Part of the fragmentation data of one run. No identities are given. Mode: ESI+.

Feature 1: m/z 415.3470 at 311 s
Large: m/z 115.0579; 116.0424
Small: m/z 70.0293; 97.0705; 113.0433; 117.0456; 121.0747; 133.0721; 135.0904; 141.0400; 158.0585; 282.2662; 361.3109; 362.3127; 379.3226; 380.3102; 397.3339; 398.3188; 399.3292; 415.3474

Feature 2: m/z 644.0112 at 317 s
Large: m/z 327.2185; 328.2213; 341.1979
Small: m/z 264.2538; 280.2498; 323.1862; 324.1852; 325.2067; 326.2039; 329.2320; 342.2033; 343.2074; 502.4975; 503.5009; 518.4888; 520.5073; 602.0240; 644.0079

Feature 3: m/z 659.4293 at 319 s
Large: m/z 341.1982
Small: m/z 327.2177; 339.1803; 342.2032; 343.2141; 344.2148; 357.1949; 359.2086

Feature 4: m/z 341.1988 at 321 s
Large: m/z 341.1991
Small: m/z 93.0364; 131.0586; 133.0735; 135.0886; 147.0905; 173.1091; 177.1436; 244.1133; 267.1962; 295.2087; 323.1165

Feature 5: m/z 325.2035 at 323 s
Large: m/z 325.2027
Small: m/z 109.0377; 123.0881; 143.0579; 145.0766; 161.1065; 224.9184; 233.9265; 253.1804; 269.2135

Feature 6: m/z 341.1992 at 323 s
Large: m/z 341.2003
Small: m/z 91.0232; 107.0577; 119.0597; 135.0940; 145.0770; 149.0728; 159.1005; 219.2072; 261.0951; 272.0481; 339.1778

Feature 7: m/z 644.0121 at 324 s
Large: m/z 325.2046; 327.2186; 341.1976
Small: m/z 147.0942; 262.2393; 280.2482; 323.1857; 326.2057; 328.2250; 329.2319; 339.1865; 340.1839; 342.2015; 343.2141; 345.2315; 385.2383; 500.4869; 502.4982; 503.5043; 518.4918; 520.5035; 521.5034; 582.0138; 602.0292; 622.0300; 644.0103

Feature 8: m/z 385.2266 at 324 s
Large: m/z 385.2265
Small: m/z 84.9251; 91.0217; 93.0375; 107.0572; 119.0618; 133.0415; 133.0762; 136.0929; 137.0722; 143.0657; 145.0745; 147.0932; 149.0732; 149.1105; 157.0750; 159.0968; 161.1082; 191.0809; 199.1297; 201.1490; 209.0637; 323.1837; 324.1889; 325.2015; 326.2041; 327.2176; 341.1726; 359.1776; 383.2126

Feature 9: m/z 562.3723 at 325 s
Large: m/z 104.0772; 562.3723
Small: m/z 86.0631; 105.0809; 132.0753

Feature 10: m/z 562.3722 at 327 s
Large: m/z 104.0769; 562.3710
Small: m/z 72.9942; 86.0623; 105.0799; 132.0754

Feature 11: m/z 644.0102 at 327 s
Large: m/z 325.2020; 327.2182; 341.1979
Small: m/z 242.9318; 264.2526; 265.2657; 280.2483; 326.2052; 328.2256; 329.2327; 339.1801; 342.1988; 343.2130; 344.2177; 345.2303; 361.1927; 500.4687; 502.4952; 503.4934; 518.4881; 520.5048; 521.5092; 602.0191; 644.0094

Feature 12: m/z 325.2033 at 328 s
Large: m/z 325.2018
Small: m/z 91.0194; 93.0387; 105.0397; 131.0598; 169.0794; 172.1029; 204.9930; 231.0896; 323.1905

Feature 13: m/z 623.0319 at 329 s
Large: m/z 477.9854; 540.0040; 623.0318
Small: m/z 289.9305; 331.9437; 351.9504; 393.9634; 413.9703; 415.9667; 455.9825; 457.9798; 475.9901; 541.0057; 558.0152

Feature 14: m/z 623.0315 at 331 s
Large: m/z 477.9853; 540.0039; 558.0149; 623.0315
Small: m/z 269.9228; 289.9306; 331.9442; 351.9511; 353.9470; 393.9630; 413.9708; 415.9659; 455.9827; 457.9787; 475.9894; 541.0070

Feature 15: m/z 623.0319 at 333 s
Large: m/z 477.9849; 540.0038; 558.0153; 623.0316
Small: m/z 289.9308; 291.9268; 325.2032; 331.9434; 351.9515; 353.9470; 393.9636; 413.9700; 415.9660; 455.9825; 457.9797; 475.9898; 541.0059; 559.0174

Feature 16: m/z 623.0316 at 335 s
Large: m/z 325.2030; 477.9851; 540.0036; 623.0312
Small: m/z 289.9300; 331.9434; 351.9510; 353.9462; 393.9636; 413.9705; 415.9666; 455.9828; 457.9771; 475.9893; 541.0071; 558.0153

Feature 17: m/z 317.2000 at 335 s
Large: m/z 81.0357; 91.0233; 93.0379; 95.0539; 105.0404; 107.0563; 109.0718; 117.0415; 119.0567; 121.0730; 123.0527; 131.0589; 133.0751; 135.0545; 135.0898; 143.0585; 145.0760; 147.0562; 147.0929; 157.0779; 159.0935; 161.0725; 161.1092; 171.0949; 173.0744; 173.1114; 175.0909; 183.0966; 185.1142; 187.0909; 197.1131; 241.1437
Small: m/z 121.0366; 191.1249; 211.1298; 213.1442

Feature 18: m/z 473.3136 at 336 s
Large: m/z 322.1945; 322.6965; 331.1997
Small: m/z 189.0833; 313.1884; 313.6914; 323.1972; 323.6986; 324.1911; 331.7016; 332.2040; 341.1684; 359.1813; 377.1917

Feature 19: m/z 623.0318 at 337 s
Large: m/z 325.2029; 540.0033; 623.0315
Small: m/z 289.9300; 326.2055; 331.9435; 351.9519; 393.9629; 413.9708; 415.9653; 455.9821; 457.9778; 475.9898; 477.9857; 541.0076; 558.0150

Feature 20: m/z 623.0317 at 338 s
Large: m/z 325.2032; 540.0037; 623.0318
Small: m/z 289.9304; 331.9432; 351.9510; 393.9639; 413.9709; 415.9671; 455.9820; 457.9780; 475.9897; 477.9851; 541.0074; 558.0151

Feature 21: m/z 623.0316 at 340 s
Large: m/z 477.9854; 540.0038; 558.0148; 623.0317
Small: m/z 269.9233; 289.9310; 325.2027; 331.9437; 351.9513; 373.9563; 393.9630; 413.9710; 415.9662; 455.9826; 457.9788; 475.9899; 478.9841; 541.0075

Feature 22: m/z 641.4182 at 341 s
Large: m/z 325.2029; 339.1833
Small: m/z 326.2066; 340.1865; 341.1906

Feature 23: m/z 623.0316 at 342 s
Large: m/z 477.9850; 540.0035; 623.0317
Small: m/z 289.9312; 331.9437; 351.9507; 393.9629; 413.9701; 415.9659; 455.9825; 457.9788; 475.9905; 541.0071; 558.0150

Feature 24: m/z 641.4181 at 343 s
Large: m/z 325.2032; 339.1837
Small: m/z 326.2067; 340.1870; 341.1913

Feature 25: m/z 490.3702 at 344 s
Large: m/z 104.0769; 490.3703
Small: m/z 86.0623; 105.0802; 132.0748; 133.0812; 159.0941; 188.9011; 252.1313; 313.2616; 329.1624; 467.1979

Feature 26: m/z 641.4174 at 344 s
Large: m/z 325.2032; 339.1833
Small: m/z 323.1860; 326.2068; 327.2183; 328.2251; 340.1870; 341.1978

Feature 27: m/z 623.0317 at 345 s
Large: m/z 477.9852; 540.0037; 558.0150; 623.0312
Small: m/z 289.9301; 331.9435; 351.9511; 353.9470; 393.9629; 413.9706; 415.9648; 455.9828; 457.9794; 475.9895; 478.9826; 541.0067

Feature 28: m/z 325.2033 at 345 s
Large: m/z 325.2024
Small: m/z 93.0422; 105.0385; 107.0574; 119.0575; 121.0747; 133.0742; 135.0908; 147.0921; 149.1088; 157.0795; 159.0905; 217.0332; 297.1233; 323.1807

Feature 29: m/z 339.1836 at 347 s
Large: m/z 339.1840
Small: m/z 97.0706; 105.0396; 131.0565; 135.0958; 145.0408; 189.1106; 196.9868; 247.0356; 314.1363

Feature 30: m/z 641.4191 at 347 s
Large: m/z 325.2028; 339.1833
Small: m/z 326.2074; 327.2150; 340.1872; 341.1977

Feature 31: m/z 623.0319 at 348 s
Large: m/z 325.2037; 477.9858; 540.0041; 623.0319
Small: m/z 289.9303; 331.9440; 351.9509; 393.9633; 413.9702; 415.9663; 455.9825; 457.9795; 475.9901; 478.9838; 541.0061; 558.0153

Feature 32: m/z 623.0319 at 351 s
Large: m/z 325.2033; 477.9851; 540.0040; 558.0148; 623.0316
Small: m/z 289.9303; 331.9435; 351.9510; 353.9459; 393.9637; 413.9707; 415.9664; 455.9822; 457.9783; 475.9894; 478.9845; 541.0072

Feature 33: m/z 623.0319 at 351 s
Large: m/z 477.9851; 540.0036; 558.0147; 623.0314
Small: m/z 289.9297; 325.2033; 331.9432; 351.9511; 353.9453; 393.9634; 413.9702; 415.9662; 455.9826; 457.9776; 475.9893; 541.0064

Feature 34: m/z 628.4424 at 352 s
Large: m/z 325.2032
Small: m/z 326.2067; 327.2187; 328.2222

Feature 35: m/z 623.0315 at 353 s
Large: m/z 477.9853; 540.0038; 558.0151; 623.0312
Small: m/z 269.9234; 289.9309; 290.9159; 325.2032; 331.9440; 333.9402; 351.9505; 353.9461; 393.9633; 395.9599; 413.9706; 415.9665; 455.9826; 457.9796; 475.9893; 478.9831; 541.0071

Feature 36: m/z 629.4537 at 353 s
Large: m/z 325.2031; 327.2183
Small: m/z 326.2056; 328.2238

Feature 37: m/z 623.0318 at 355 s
Large: m/z 477.9852; 540.0036; 558.0148; 623.0311
Small: m/z 289.9302; 290.9155; 331.9434; 351.9505; 353.9464; 373.9569; 393.9635; 395.9590; 413.9710; 415.9658; 455.9832; 457.9781; 475.9891; 478.9853; 541.0058

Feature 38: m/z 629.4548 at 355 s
Large: m/z 325.2029; 327.2186
Small: m/z 323.1865; 326.2065; 328.2213; 329.2275; 345.2292

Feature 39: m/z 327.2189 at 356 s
Large: m/z 325.2017; 327.2192
Small: m/z 95.0532; 105.0405; 107.0546; 119.0527; 121.0726; 123.0877; 129.0441; 131.0583; 133.0753; 145.0780; 147.0931; 157.0771; 159.0934; 171.0936; 181.0824; 191.0507; 195.0125; 199.1256

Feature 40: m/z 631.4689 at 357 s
Large: m/z 325.2035; 327.2189
Small: m/z 326.2056; 328.2216; 329.2303

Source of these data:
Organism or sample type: Sarcophyton glaucum
Instrument: maXis
Extract: dichloromethane-methanol (1:1)
Setting: marine, 5-30 m depth
Method: C18 reverse phase, ESI positive, maXis
Material: soft coral, dried
Project: Indonesian Marine Soft Coral in Sabang Island 2020
